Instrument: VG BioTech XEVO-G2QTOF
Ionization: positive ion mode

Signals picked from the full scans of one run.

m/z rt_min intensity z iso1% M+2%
129.018 1.21 6.9e2 - - -
235.091 1.21 3.9e2 - - -
113.962 1.21 3.4e2 - - -
85.029 1.22 4.1e2 - - -
95.013 1.22 6.8e2 - - -
98.984 1.22 3.5e2 - - -
281.053 1.22 3.9e2 - - -
127.039 1.23 4.0e2 - - -
147.077 1.23 5.7e2 - - -
163.060 1.23 3.6e2 - - -
175.117 1.23 4.9e2 - - -
214.061 1.23 3.6e2 - - -
309.099 1.24 3.9e2 - - -
281.056 1.24 3.7e2 - - -
124.039 1.24 6.6e2 - - -
162.020 1.25 4.3e2 - - -
158.961 1.25 3.7e2 - - -
175.027 1.26 4.9e2 - - -
133.033 1.26 3.8e2 - - -
329.140 1.27 6.8e2 - - -
72.081 1.27 3.8e2 - - -
214.053 1.28 4.4e2 - - -
213.063 1.29 8.1e2 - - -
133.033 1.29 3.4e2 - - -
196.067 1.29 8.7e2 - - -
214.061 1.29 6.4e2 - - -
128.071 1.30 3.9e2 - - -
263.087 1.31 7.3e2 - - -
150.058 1.31 4.4e2 - - -
233.059 1.31 7.9e2 - - -
213.064 1.31 4.6e2 - - -
214.057 1.31 4.2e2 - - -
158.962 1.31 6.2e2 - - -
133.031 1.33 6.0e2 - - -
175.024 1.33 4.4e2 - - -
309.094 1.33 5.6e2 - - -
196.066 1.34 5.6e2 - - -
212.065 1.34 7.2e2 - - -
212.058 1.35 8.3e2 - - -
196.062 1.35 5.4e2 - - -
146.093 1.35 4.9e2 - - -
196.066 1.35 7.0e2 - - -
309.100 1.35 4.8e2 - - -
128.950 1.35 3.7e2 - - -
130.086 1.36 3.5e2 - - -
113.963 1.36 5.2e2 - - -
124.038 1.36 4.2e2 - - -
233.058 1.38 7.5e2 - - -
118.035 1.38 4.4e2 - - -
332.136 1.39 4.1e2 - - -
309.094 1.39 6.3e2 - - -
263.092 1.40 5.0e2 - - -
263.085 1.40 5.1e2 - - -
118.032 1.41 7.1e2 - - -
310.092 1.41 5.0e2 - - -
190.963 1.41 3.4e2 - - -
344.080 1.42 5.1e2 - - -
128.951 1.43 3.9e2 - - -
118.032 1.44 5.1e2 - - -
158.961 1.44 7.3e2 - - -
303.136 1.44 6.5e2 - - -
116.072 1.45 3.6e2 - - -
180.052 1.46 4.4e2 - - -
303.137 1.46 8.4e2 - - -
169.036 1.47 7.5e2 - - -
196.062 1.47 3.8e2 - - -
113.966 1.48 3.5e2 - - -
186.957 1.48 3.8e2 1 22 -
310.089 1.48 4.7e2 - - -
186.954 1.48 3.8e2 - - -
348.070 1.49 4.9e2 - - -
303.144 1.49 4.5e2 - - -
263.085 1.49 5.9e2 - - -
155.974 1.49 3.4e2 - - -
310.098 1.49 5.2e2 - - -
303.138 1.49 4.0e2 - - -
180.049 1.50 3.7e2 - - -
348.074 1.51 5.7e2 - - -
169.034 1.51 6.1e2 - - -
310.084 1.51 5.5e2 - - -
135.948 1.51 5.2e2 - - -
263.090 1.51 3.6e2 - - -
113.965 1.53 3.6e2 - - -
180.050 1.53 4.0e2 - - -
281.051 1.54 3.5e2 - - -
186.958 1.55 3.7e2 - - -
263.086 1.55 3.6e2 - - -
245.061 1.55 3.5e2 - - -
150.062 1.56 3.7e2 - - -
196.063 1.56 3.8e2 - - -
281.053 1.57 5.3e2 1 12 -
116.070 1.57 4.0e2 - - -
128.952 1.57 4.2e2 - - -
290.080 1.60 4.6e2 - - -
130.967 1.60 3.8e2 - - -
76.022 1.60 4.0e2 - - -
186.954 1.61 4.7e2 - - -
113.964 1.61 4.6e2 - - -
181.042 1.61 4.4e2 - - -
135.945 1.61 4.1e2 - - -
163.026 1.61 4.1e2 - - -
245.061 1.61 6.1e2 - - -
181.046 1.61 6.0e2 - - -
144.011 1.61 4.9e2 - - -
291.063 1.62 7.2e2 - - -
263.085 1.62 3.6e2 1 16 -
186.956 1.62 3.9e2 - - -
180.051 1.63 7.6e2 - - -
245.058 1.63 3.7e2 - - -
290.075 1.64 3.8e2 - - -
291.067 1.64 3.7e2 - - -
164.075 1.65 3.5e2 - - -
128.951 1.66 4.4e2 - - -
263.092 1.67 3.6e2 - - -
135.948 1.68 3.8e2 - - -
196.047 1.68 9.0e2 - - -
182.987 1.69 4.0e2 - - -
130.967 1.69 5.1e2 - - -
482.113 1.69 3.7e2 - - -
228.968 1.70 4.6e2 - - -
211.967 1.70 4.9e2 - - -
135.947 1.71 4.1e2 - - -
358.095 1.71 3.5e2 - - -
228.968 1.71 4.7e2 - - -
205.952 1.72 3.8e2 - - -
164.074 1.72 3.9e2 - - -
158.961 1.72 8.7e2 - - -
113.964 1.72 6.1e2 - - -
196.064 1.72 3.7e2 - - -
211.963 1.74 5.9e2 - - -
186.954 1.74 4.2e2 - - -
179.049 1.74 4.0e2 - - -
182.078 1.74 3.9e2 1 23 -
279.093 1.74 3.6e2 - - -
205.951 1.75 4.5e2 1 19 -
186.959 1.76 4.2e2 - - -
228.964 1.77 5.4e2 - - -
135.945 1.77 3.8e2 - - -
186.956 1.77 4.4e2 - - -
182.080 1.78 3.8e2 - - -
358.098 1.78 4.3e2 - - -
256.964 1.78 3.4e2 - - -
164.074 1.80 4.0e2 - - -
211.964 1.80 6.5e2 - - -
186.956 1.81 4.4e2 - - -
228.964 1.81 4.6e2 - - -
211.968 1.82 4.3e2 - - -
228.972 1.82 3.4e2 - - -
135.947 1.82 4.4e2 - - -
182.083 1.82 5.8e2 - - -
211.964 1.83 5.1e2 - - -
411.006 1.83 3.6e2 - - -
256.961 1.83 3.6e2 - - -
158.962 1.84 7.5e2 - - -
228.969 1.84 5.7e2 - - -
132.046 1.84 3.6e2 - - -
182.986 1.84 3.7e2 - - -
164.076 1.84 5.6e2 - - -
164.074 1.84 3.9e2 - - -
325.076 1.86 9.9e2 1 20 -
797.145 1.86 4.7e2 - - -
491.976 1.86 6.2e2 - - -
98.061 1.86 5.8e2 - - -
129.060 1.86 8.9e2 - - -
129.037 1.86 8.5e2 - - -
98.059 1.86 5.2e2 - - -
131.052 1.86 3.7e2 - - -
438.065 1.86 3.7e2 - - -
276.003 1.86 4.4e2 - - -
173.141 1.86 3.7e2 - - -
438.055 1.86 6.7e2 - - -
796.144 1.86 5.7e2 - - -
333.134 1.86 4.1e2 - - -
101.043 1.86 4.0e2 - - -
87.027 1.87 9.3e2 - - -
396.055 1.87 7.3e2 - - -
190.074 1.87 4.8e2 - - -
333.139 1.87 7.3e2 - - -
229.154 1.87 6.5e2 - - -
199.045 1.87 3.4e2 - - -
229.157 1.87 6.2e2 - - -
117.037 1.87 4.4e2 - - -
308.091 1.87 5.9e2 - - -
491.969 1.88 6.8e2 - - -
211.064 1.88 3.8e2 - - -
325.078 1.88 8.1e2 - - -
124.039 1.88 4.6e2 - - -
129.039 1.88 3.9e2 - - -
173.141 1.88 7.8e2 - - -
411.004 1.89 6.5e2 - - -
491.977 1.89 6.8e2 - - -
124.041 1.89 4.8e2 - - -
229.160 1.89 3.9e2 - - -
190.072 1.89 6.1e2 - - -
166.054 1.89 4.4e2 - - -
132.050 1.89 7.0e2 - - -
186.958 1.89 5.2e2 - - -
114.056 1.89 9.5e2 - - -
286.093 1.90 5.0e2 - - -
148.063 1.90 4.6e2 - - -
